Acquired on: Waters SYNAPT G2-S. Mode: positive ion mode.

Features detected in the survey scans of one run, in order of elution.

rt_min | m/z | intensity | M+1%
9.60 | 351.152 | 6.6e2 | -
9.60 | 652.326 | 4.2e2 | -
9.60 | 1054.282 | 7.8e2 | -
9.60 | 432.177 | 7.2e2 | -
9.60 | 440.196 | 4.3e2 | -
9.60 | 528.258 | 6.6e2 | -
9.60 | 430.148 | 4.7e2 | -
9.60 | 280.091 | 4.5e2 | -
9.60 | 762.209 | 4.5e2 | -
9.60 | 284.968 | 4.3e2 | -
9.61 | 485.198 | 4.6e2 | -
9.61 | 508.331 | 4.5e2 | -
9.64 | 297.141 | 5.0e2 | -
9.64 | 145.095 | 4.3e2 | -
9.65 | 794.389 | 5.1e2 | -
9.65 | 762.213 | 4.3e2 | -
9.66 | 111.090 | 7.6e2 | -
9.66 | 635.207 | 5.4e2 | -
9.66 | 982.251 | 8.5e2 | -
9.66 | 338.138 | 4.4e2 | -
9.68 | 173.126 | 8.2e2 | -
9.68 | 572.223 | 5.8e2 | -
9.68 | 324.141 | 4.7e2 | -
9.68 | 433.153 | 5.4e2 | -
9.68 | 145.097 | 4.3e2 | -
9.69 | 505.145 | 7.4e2 | -
9.69 | 462.199 | 5.6e2 | -
9.69 | 608.292 | 4.3e2 | -
9.70 | 371.248 | 5.9e2 | 40
9.71 | 982.269 | 4.8e2 | -
9.71 | 557.216 | 4.7e2 | -
9.71 | 430.157 | 8.1e2 | -
9.71 | 452.197 | 5.3e2 | -
9.71 | 626.322 | 4.9e2 | -
9.72 | 647.300 | 7.2e2 | -
9.72 | 170.975 | 5.8e2 | -
9.72 | 275.090 | 4.6e2 | -
9.72 | 236.088 | 4.5e2 | -
9.72 | 182.956 | 4.2e2 | -
9.73 | 412.214 | 4.7e2 | -
9.73 | 557.221 | 4.5e2 | -
9.73 | 511.232 | 4.3e2 | -
9.74 | 630.273 | 6.1e2 | -
9.74 | 701.307 | 5.9e2 | -
9.74 | 669.346 | 5.2e2 | -
9.74 | 303.103 | 4.9e2 | -
9.74 | 374.138 | 4.2e2 | -
9.74 | 280.113 | 7.9e2 | -
9.74 | 835.232 | 4.9e2 | -
9.75 | 376.348 | 4.6e2 | -
9.75 | 663.275 | 4.5e2 | -
9.75 | 554.285 | 6.6e2 | -
9.75 | 341.175 | 5.4e2 | -
9.75 | 560.237 | 4.6e2 | -
9.75 | 156.960 | 4.6e2 | -
9.76 | 351.149 | 7.5e2 | -
9.76 | 909.251 | 5.9e2 | -
9.76 | 208.095 | 5.2e2 | -
9.76 | 1054.279 | 5.6e2 | 100
9.76 | 252.119 | 4.9e2 | -
9.76 | 104.105 | 4.3e2 | -
9.76 | 483.247 | 4.6e2 | -
9.77 | 909.242 | 7.8e2 | -
9.77 | 320.108 | 5.3e2 | -
9.77 | 241.122 | 4.7e2 | -
9.78 | 435.172 | 8.2e2 | -
9.78 | 361.135 | 6.8e2 | -
9.78 | 501.194 | 5.0e2 | -
9.78 | 422.188 | 8.3e2 | -
9.78 | 294.140 | 4.9e2 | -
9.78 | 517.165 | 4.5e2 | -
9.78 | 128.069 | 4.4e2 | -
9.78 | 397.136 | 5.4e2 | -
9.78 | 379.130 | 4.3e2 | -
9.79 | 471.174 | 5.1e2 | -
9.79 | 324.152 | 4.9e2 | -
9.79 | 304.079 | 4.8e2 | -
9.79 | 254.117 | 4.7e2 | -
9.79 | 324.139 | 4.2e2 | -
9.79 | 603.268 | 6.4e2 | -
9.79 | 450.168 | 4.7e2 | -
9.79 | 512.360 | 8.5e2 | 41
9.79 | 409.176 | 6.8e2 | -
9.79 | 652.318 | 4.7e2 | -
9.80 | 836.225 | 5.2e2 | -
9.80 | 303.085 | 4.5e2 | -
9.80 | 486.179 | 4.3e2 | -
9.80 | 319.127 | 8.0e2 | -
9.80 | 242.280 | 6.0e2 | -
9.80 | 794.394 | 5.0e2 | -
9.80 | 556.233 | 4.8e2 | -
9.81 | 1056.284 | 7.0e2 | -
9.81 | 505.225 | 5.6e2 | -
9.81 | 376.350 | 4.4e2 | -
9.81 | 416.142 | 4.2e2 | -
9.82 | 462.185 | 7.6e2 | -
9.82 | 515.206 | 4.7e2 | -
9.82 | 489.184 | 4.6e2 | -
9.82 | 476.195 | 4.2e2 | -
9.82 | 320.111 | 7.0e2 | -
9.84 | 572.226 | 4.8e2 | -
9.85 | 159.074 | 5.4e2 | -
9.85 | 536.156 | 4.3e2 | -
9.85 | 275.092 | 6.1e2 | -
9.85 | 364.137 | 6.0e2 | -
9.85 | 375.096 | 4.2e2 | -
9.89 | 1057.279 | 4.5e2 | -
9.89 | 564.262 | 5.0e2 | -
9.91 | 397.138 | 4.8e2 | -
9.91 | 351.152 | 5.4e2 | -
9.92 | 983.260 | 6.5e2 | -
9.93 | 1054.284 | 4.9e2 | -
9.93 | 378.163 | 4.5e2 | -
9.93 | 572.220 | 5.6e2 | -
9.93 | 489.196 | 4.2e2 | -
9.94 | 529.358 | 5.6e2 | -
9.95 | 416.149 | 7.8e2 | -
9.95 | 501.189 | 6.2e2 | -
9.95 | 241.269 | 6.6e2 | -
9.96 | 381.072 | 6.2e2 | -
9.96 | 510.243 | 4.6e2 | -
9.96 | 598.306 | 4.5e2 | -
9.96 | 493.218 | 4.3e2 | -
9.96 | 909.241 | 6.2e2 | -
9.96 | 588.200 | 6.1e2 | -
9.96 | 505.144 | 5.3e2 | -
9.96 | 687.192 | 4.9e2 | -
9.96 | 582.270 | 5.6e2 | -
9.96 | 630.271 | 5.1e2 | -
9.96 | 159.045 | 4.5e2 | -
9.97 | 152.069 | 8.4e2 | -
9.97 | 762.207 | 7.1e2 | -
9.97 | 324.152 | 6.8e2 | -
9.97 | 444.171 | 6.1e2 | -
9.97 | 434.188 | 4.9e2 | -
9.97 | 621.277 | 4.3e2 | -
9.97 | 635.207 | 5.4e2 | -
9.97 | 184.990 | 4.5e2 | -
9.97 | 611.173 | 5.2e2 | -
9.97 | 155.087 | 5.1e2 | -
9.97 | 816.378 | 4.2e2 | -
9.98 | 610.171 | 6.0e2 | -
9.98 | 412.211 | 4.8e2 | -
9.99 | 466.228 | 5.4e2 | -
9.99 | 572.219 | 4.6e2 | -
9.99 | 462.199 | 4.4e2 | -
10.00 | 328.116 | 5.6e2 | -
10.00 | 368.176 | 5.4e2 | -
10.00 | 528.256 | 5.2e2 | -
10.02 | 836.216 | 4.5e2 | -
10.02 | 359.113 | 7.6e2 | -
10.02 | 908.253 | 7.2e2 | -
10.02 | 983.261 | 6.4e2 | -
10.02 | 483.248 | 4.7e2 | -
10.02 | 517.164 | 5.7e2 | -
10.02 | 515.207 | 4.5e2 | -
10.02 | 489.201 | 4.4e2 | -
10.03 | 409.174 | 8.7e2 | 44
10.03 | 480.215 | 6.5e2 | -
10.03 | 556.230 | 5.3e2 | -
10.03 | 647.302 | 5.1e2 | -
10.03 | 363.155 | 4.6e2 | -
10.04 | 572.226 | 6.1e2 | -
10.04 | 255.130 | 6.0e2 | -
10.04 | 670.329 | 4.8e2 | -
10.04 | 365.098 | 5.9e2 | -
10.04 | 462.184 | 4.9e2 | -
10.04 | 980.260 | 8.6e2 | -
10.04 | 418.146 | 4.5e2 | -
10.05 | 907.251 | 8.5e2 | -
10.05 | 351.150 | 7.4e2 | -
10.05 | 304.081 | 6.3e2 | -
10.05 | 556.235 | 5.6e2 | -
10.05 | 701.305 | 5.0e2 | -
10.05 | 718.337 | 4.6e2 | -
10.06 | 557.218 | 5.7e2 | -
10.06 | 324.141 | 5.1e2 | -
10.06 | 329.112 | 4.3e2 | -
10.06 | 361.136 | 6.1e2 | -
10.07 | 550.245 | 7.9e2 | -
10.07 | 365.100 | 4.4e2 | -
10.08 | 516.235 | 5.1e2 | -
10.08 | 277.114 | 5.0e2 | -
10.08 | 433.171 | 4.9e2 | -
10.08 | 1056.285 | 4.7e2 | 83
10.10 | 581.283 | 8.0e2 | 33
10.10 | 319.130 | 5.5e2 | -
10.10 | 486.187 | 5.4e2 | -
10.10 | 621.276 | 5.3e2 | -
10.10 | 528.189 | 4.4e2 | -
10.12 | 272.093 | 4.3e2 | -
10.13 | 687.188 | 5.8e2 | -
10.14 | 533.237 | 4.7e2 | -
10.14 | 453.182 | 4.4e2 | -
10.14 | 697.359 | 4.3e2 | -
10.14 | 528.258 | 4.3e2 | -
10.14 | 515.347 | 4.3e2 | -
10.14 | 505.230 | 4.3e2 | -
10.14 | 275.090 | 7.1e2 | -
10.14 | 295.125 | 7.2e2 | -
